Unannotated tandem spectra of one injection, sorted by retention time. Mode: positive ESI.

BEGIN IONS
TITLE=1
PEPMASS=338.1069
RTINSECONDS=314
338.106 100
209.132 95
227.143 89
149.060 87
147.118 70
145.101 49
282.229 48
149.132 47
215.178 43
319.239 42
199.148 41
95.086 40
107.083 39
119.085 38
END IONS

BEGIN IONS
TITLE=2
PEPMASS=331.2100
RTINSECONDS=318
149.059 100
105.033 29
165.054 27
125.096 14
121.029 13
97.101 10
150.062 9
189.111 6
107.085 6
83.087 4
153.089 3
109.100 3
171.101 3
135.080 3
END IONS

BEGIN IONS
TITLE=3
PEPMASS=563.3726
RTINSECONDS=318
563.375 100
561.338 8
227.125 2
261.109 2
447.271 2
143.085 1
201.130 1
323.183 1
351.212 1
131.085 1
165.091 1
337.103 1
353.191 1
125.093 1
END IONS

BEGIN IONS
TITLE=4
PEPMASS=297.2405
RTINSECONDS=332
133.064 100
81.071 56
107.085 47
95.086 45
93.070 43
149.130 34
121.101 33
135.116 32
105.069 28
83.086 27
111.080 26
109.100 26
91.055 22
79.055 18
END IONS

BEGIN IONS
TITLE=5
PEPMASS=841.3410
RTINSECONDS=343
841.340 100
781.318 31
782.322 15
721.298 11
339.193 7
661.275 5
722.298 4
279.173 4
783.329 4
280.173 3
601.260 3
399.214 2
221.128 2
662.278 2
END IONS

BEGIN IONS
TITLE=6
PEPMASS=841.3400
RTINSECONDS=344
841.340 100
781.318 30
782.322 13
721.298 11
339.194 7
279.172 6
661.277 5
783.323 4
722.303 4
340.197 3
399.212 2
601.257 2
662.279 2
221.130 2
END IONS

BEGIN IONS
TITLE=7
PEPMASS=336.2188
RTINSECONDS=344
336.221 100
149.059 64
150.063 51
195.105 47
106.036 46
197.011 45
147.117 41
81.070 39
215.019 35
151.060 34
105.035 33
END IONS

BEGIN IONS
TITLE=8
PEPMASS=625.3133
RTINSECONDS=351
622.024 100
623.027 27
540.001 12
625.314 8
477.985 5
558.011 4
437.210 2
475.990 2
393.967 2
455.983 2
END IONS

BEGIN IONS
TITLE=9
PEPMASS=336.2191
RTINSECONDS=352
336.218 100
294.238 62
247.083 25
149.057 24
107.085 22
105.070 20
215.025 19
105.034 18
109.098 16
195.096 16
276.230 15
229.074 13
81.070 12
150.059 11
END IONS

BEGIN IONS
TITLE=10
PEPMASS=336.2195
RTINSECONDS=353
336.220 100
294.240 57
149.058 35
93.073 23
195.092 17
89.024 17
276.233 17
135.112 15
247.082 15
105.033 15
121.099 13
197.011 13
179.104 12
149.091 12
END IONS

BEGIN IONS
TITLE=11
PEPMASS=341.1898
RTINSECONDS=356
105.033 100
163.074 83
341.190 17
149.059 7
164.076 6
159.117 5
95.085 5
151.111 5
95.049 4
121.100 4
109.102 4
119.085 4
145.100 4
141.090 4
END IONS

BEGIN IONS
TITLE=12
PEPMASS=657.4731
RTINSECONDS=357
357.276 100
358.279 22
117.090 15
369.195 7
195.135 6
165.089 6
275.197 6
175.141 5
109.101 4
339.265 4
247.084 4
341.124 4
387.200 4
147.115 4
END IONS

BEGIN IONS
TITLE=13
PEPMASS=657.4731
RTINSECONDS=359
339.107 100
338.105 94
357.276 80
337.100 72
340.110 59
619.222 50
227.126 29
341.189 28
469.040 22
189.110 17
117.090 17
469.239 15
620.220 15
369.194 15
END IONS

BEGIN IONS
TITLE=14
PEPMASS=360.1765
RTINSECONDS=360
121.027 100
105.033 94
179.068 83
163.074 76
149.057 42
121.099 16
93.070 16
95.085 15
133.099 12
149.132 12
81.069 11
175.146 11
164.080 11
125.094 11
END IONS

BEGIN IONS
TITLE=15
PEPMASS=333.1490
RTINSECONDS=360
149.058 100
105.033 29
150.061 11
215.020 3
106.036 3
197.009 2
END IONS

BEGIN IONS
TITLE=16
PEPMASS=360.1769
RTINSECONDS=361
149.058 100
105.033 30
121.026 17
163.074 12
150.060 9
127.109 8
121.101 8
179.068 7
133.100 6
201.146 5
343.238 5
93.068 5
135.115 5
107.084 5
END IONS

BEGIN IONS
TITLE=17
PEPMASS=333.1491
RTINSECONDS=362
149.058 100
105.033 27
150.061 11
215.020 3
106.036 2
197.010 2
END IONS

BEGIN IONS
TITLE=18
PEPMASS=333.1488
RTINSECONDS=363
149.058 100
105.033 31
150.061 11
215.020 4
197.009 3
106.036 3
END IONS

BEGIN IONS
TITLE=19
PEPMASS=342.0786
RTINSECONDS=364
105.033 100
149.058 52
163.074 26
283.022 18
238.998 17
150.982 15
212.980 13
106.036 9
195.008 8
168.993 8
95.049 5
150.062 4
230.994 4
265.010 4
END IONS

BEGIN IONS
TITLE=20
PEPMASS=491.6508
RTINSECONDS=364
334.093 100
149.058 61
105.033 39
475.101 29
371.076 12
335.096 12
215.020 10
389.087 10
285.061 9
476.105 7
197.010 6
150.061 6
267.050 6
178.999 4
END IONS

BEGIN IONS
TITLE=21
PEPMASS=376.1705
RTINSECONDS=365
149.058 100
105.033 22
150.061 11
END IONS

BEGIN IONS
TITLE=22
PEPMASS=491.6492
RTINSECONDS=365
334.092 100
149.058 61
105.033 40
475.101 27
371.075 11
335.094 11
215.020 10
285.061 9
389.086 9
476.104 8
150.061 7
267.050 6
197.009 6
178.999 4
END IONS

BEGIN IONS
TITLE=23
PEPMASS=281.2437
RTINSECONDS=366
95.085 100
81.070 67
93.070 49
107.085 41
109.099 40
133.100 39
119.084 39
215.020 36
147.116 35
121.100 33
105.069 27
161.130 25
91.055 24
79.054 23
END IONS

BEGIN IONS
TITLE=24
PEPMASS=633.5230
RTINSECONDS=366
149.058 100
281.243 27
299.254 19
263.233 16
150.061 10
245.223 9
282.247 5
155.141 4
111.116 4
97.101 4
264.237 4
300.257 4
253.249 4
165.124 3
END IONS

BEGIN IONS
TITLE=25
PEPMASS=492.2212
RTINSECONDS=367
334.092 100
149.057 60
105.032 40
475.101 26
371.075 12
335.095 12
285.060 10
389.086 9
215.019 9
476.103 6
197.009 6
267.050 6
150.061 6
184.071 4
END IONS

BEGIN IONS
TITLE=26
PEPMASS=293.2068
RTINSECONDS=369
293.208 100
151.110 21
109.063 19
165.087 18
215.017 15
93.068 15
105.033 15
119.085 14
197.011 13
95.086 12
95.048 12
121.064 12
133.099 11
81.069 11
END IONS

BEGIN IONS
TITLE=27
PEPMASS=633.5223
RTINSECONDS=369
149.058 100
337.100 27
150.061 15
281.242 12
299.254 10
279.228 6
245.219 6
338.105 5
263.231 5
334.093 5
315.120 4
105.033 3
300.258 3
317.131 3
END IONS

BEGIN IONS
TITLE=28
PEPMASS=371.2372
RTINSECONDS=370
149.057 100
105.033 29
125.094 24
107.084 22
97.102 18
371.240 18
245.064 15
171.101 15
189.110 10
93.070 9
150.060 8
227.053 8
91.053 7
263.077 7
END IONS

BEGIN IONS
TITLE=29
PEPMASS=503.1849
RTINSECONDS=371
149.058 100
105.032 13
150.061 11
193.083 5
99.043 3
END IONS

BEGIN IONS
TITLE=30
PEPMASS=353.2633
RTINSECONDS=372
233.075 100
261.217 58
107.084 39
121.099 36
135.115 33
149.132 29
93.069 28
95.084 27
81.071 26
159.115 21
109.101 21
119.085 20
131.085 18
163.145 18
END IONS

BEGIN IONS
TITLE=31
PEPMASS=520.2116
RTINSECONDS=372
149.058 100
105.033 13
150.061 10
193.083 7
334.092 7
337.125 4
99.043 3
END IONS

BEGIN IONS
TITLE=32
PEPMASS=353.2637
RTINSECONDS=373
261.217 100
95.085 77
233.075 69
107.084 61
93.069 58
121.100 57
149.130 56
135.115 53
131.084 45
81.069 44
243.206 39
163.145 39
173.130 39
161.130 38
END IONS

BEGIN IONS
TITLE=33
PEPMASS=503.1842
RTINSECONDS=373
149.057 100
105.032 14
150.060 10
193.083 5
99.043 3
282.080 3
337.124 2
501.335 2
END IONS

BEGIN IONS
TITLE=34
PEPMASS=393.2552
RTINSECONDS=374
393.257 100
391.240 24
373.220 10
149.059 7
105.030 7
85.030 7
247.088 5
161.130 5
355.209 5
109.101 5
159.114 5
95.086 5
END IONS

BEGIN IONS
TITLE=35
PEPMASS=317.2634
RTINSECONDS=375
149.057 100
105.032 39
150.061 11
106.035 3
END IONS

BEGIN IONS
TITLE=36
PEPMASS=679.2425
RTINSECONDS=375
365.130 100
337.099 58
366.134 21
365.233 16
338.103 12
367.136 4
339.245 4
366.237 3
337.229 3
677.390 2
677.431 2
END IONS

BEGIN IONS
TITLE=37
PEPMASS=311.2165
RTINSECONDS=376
149.057 100
105.032 41
293.206 17
140.993 4
294.211 4
107.084 2
95.084 2
END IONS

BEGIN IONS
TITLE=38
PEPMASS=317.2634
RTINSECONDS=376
149.057 100
105.032 38
150.061 10
106.036 3
END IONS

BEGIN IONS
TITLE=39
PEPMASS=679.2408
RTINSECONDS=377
365.130 100
337.099 55
366.134 27
365.232 11
338.104 8
337.231 5
677.424 4
367.137 4
366.235 3
677.371 3
363.175 2
339.107 2
END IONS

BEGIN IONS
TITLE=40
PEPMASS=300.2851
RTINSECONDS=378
282.275 100
252.265 42
264.264 37
283.278 22
95.085 15
81.070 9
253.269 8
265.269 7
107.084 6
135.116 5
105.036 4
79.054 4
82.066 4
110.094 3
END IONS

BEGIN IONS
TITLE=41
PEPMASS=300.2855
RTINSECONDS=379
282.274 100
252.264 39
264.266 35
283.276 16
95.084 12
105.032 11
83.085 9
253.267 8
81.070 7
93.070 6
107.083 6
265.266 6
82.065 5
119.086 4
END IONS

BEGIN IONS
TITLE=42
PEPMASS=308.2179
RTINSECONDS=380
164.104 100
192.135 68
290.208 17
262.213 11
293.206 10
193.138 9
165.108 9
138.127 6
125.095 5
107.084 5
178.119 4
135.078 4
291.213 3
97.100 3
END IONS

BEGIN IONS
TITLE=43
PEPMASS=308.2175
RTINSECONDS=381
164.104 100
192.135 57
290.207 13
293.207 12
165.107 11
262.212 6
138.126 6
178.118 5
193.138 5
122.057 4
125.095 4
107.084 4
135.078 4
164.140 3
END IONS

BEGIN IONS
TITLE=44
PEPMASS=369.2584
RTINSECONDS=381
151.109 100
277.212 77
179.141 57
161.131 39
147.115 34
95.085 26
93.069 26
133.099 26
135.114 25
107.084 24
165.125 22
149.130 20
105.069 20
81.069 19
END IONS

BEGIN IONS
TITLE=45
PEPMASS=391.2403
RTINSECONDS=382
391.240 100
163.073 19
149.057 16
119.048 11
105.029 7
166.120 5
224.199 5
389.220 4
351.181 3
121.097 3
123.077 3
133.102 3
145.099 3
END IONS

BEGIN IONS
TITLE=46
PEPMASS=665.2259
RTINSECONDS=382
351.115 100
337.100 68
352.118 20
338.103 16
353.120 3
339.106 2
END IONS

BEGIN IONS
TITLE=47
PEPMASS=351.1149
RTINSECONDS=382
351.115 100
151.109 18
133.098 9
277.210 8
81.034 7
91.054 7
165.124 7
161.128 7
93.069 6
79.057 5
107.085 5
119.084 5
105.069 4
95.085 4
END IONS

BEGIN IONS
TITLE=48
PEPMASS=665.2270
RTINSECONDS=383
351.115 100
337.100 71
352.118 21
338.104 14
353.122 3
END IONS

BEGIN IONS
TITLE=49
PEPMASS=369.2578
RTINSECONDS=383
151.110 100
277.212 63
165.124 27
133.099 23
109.100 20
249.218 20
147.115 18
107.084 18
93.069 18
161.129 16
95.048 16
179.139 16
105.069 15
81.070 13
END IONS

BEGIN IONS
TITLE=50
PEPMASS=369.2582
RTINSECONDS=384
151.109 100
277.212 63
165.124 29
133.099 27
81.033 25
95.048 24
107.084 24
249.217 23
147.114 22
161.130 19
119.084 18
81.070 17
93.068 15
109.100 15
END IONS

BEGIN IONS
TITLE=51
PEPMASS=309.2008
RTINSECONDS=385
193.119 100
123.042 12
194.122 10
179.104 6
151.073 2
END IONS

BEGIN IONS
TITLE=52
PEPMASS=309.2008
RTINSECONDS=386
193.119 100
165.088 59
123.043 15
194.122 14
179.104 8
166.092 7
125.094 5
151.109 5
291.191 5
149.056 4
263.196 4
95.085 3
105.032 3
147.115 3
END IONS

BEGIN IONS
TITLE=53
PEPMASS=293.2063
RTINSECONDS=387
165.088 100
151.110 40
193.120 26
95.048 21
179.141 20
149.094 14
293.205 12
81.070 12
135.079 10
93.070 10
107.048 10
121.099 9
166.092 9
215.018 9
END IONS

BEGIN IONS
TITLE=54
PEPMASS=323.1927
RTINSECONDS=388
136.998 100
155.008 13
109.003 10
211.069 4
138.001 3
END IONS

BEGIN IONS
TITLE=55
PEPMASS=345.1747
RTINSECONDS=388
345.175 100
163.073 62
105.032 53
289.113 46
233.050 12
215.041 7
290.117 7
106.035 6
164.077 5
158.979 3
228.973 2
197.007 2
95.087 2
95.047 2
END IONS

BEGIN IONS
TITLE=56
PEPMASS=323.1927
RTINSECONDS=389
136.997 100
155.008 15
109.003 13
211.069 4
138.000 3
END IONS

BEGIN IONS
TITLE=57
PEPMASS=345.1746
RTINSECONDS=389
163.072 100
105.032 87
345.175 81
289.112 42
233.050 14
164.075 9
215.040 8
106.036 7
290.114 6
95.048 4
95.085 4
228.972 2
END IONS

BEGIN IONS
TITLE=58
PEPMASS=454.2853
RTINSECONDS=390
313.268 100
314.271 20
282.274 14
95.084 6
155.008 6
283.278 4
173.018 4
315.272 4
105.033 4
123.116 3
369.188 3
98.982 3
149.057 3
451.232 3
END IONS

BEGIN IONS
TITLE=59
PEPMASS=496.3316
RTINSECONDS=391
184.070 100
104.105 25
496.332 20
185.073 7
124.998 6
86.096 5
313.269 4
478.321 4
258.105 3
END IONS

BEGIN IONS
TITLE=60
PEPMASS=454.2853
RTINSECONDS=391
313.269 100
314.270 29
282.273 20
125.093 7
149.056 7
151.112 7
109.097 7
315.273 6
155.006 6
93.068 6
121.102 6
239.229 6
369.185 6
95.085 5
END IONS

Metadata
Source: Homo sapiens
Instrument: maXis
Preparation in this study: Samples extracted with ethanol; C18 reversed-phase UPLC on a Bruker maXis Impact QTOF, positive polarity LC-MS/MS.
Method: C18 RP-UPLC maXis Impact positive mode
Material: feces
Clinical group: healthy late preterm infant
Keywords: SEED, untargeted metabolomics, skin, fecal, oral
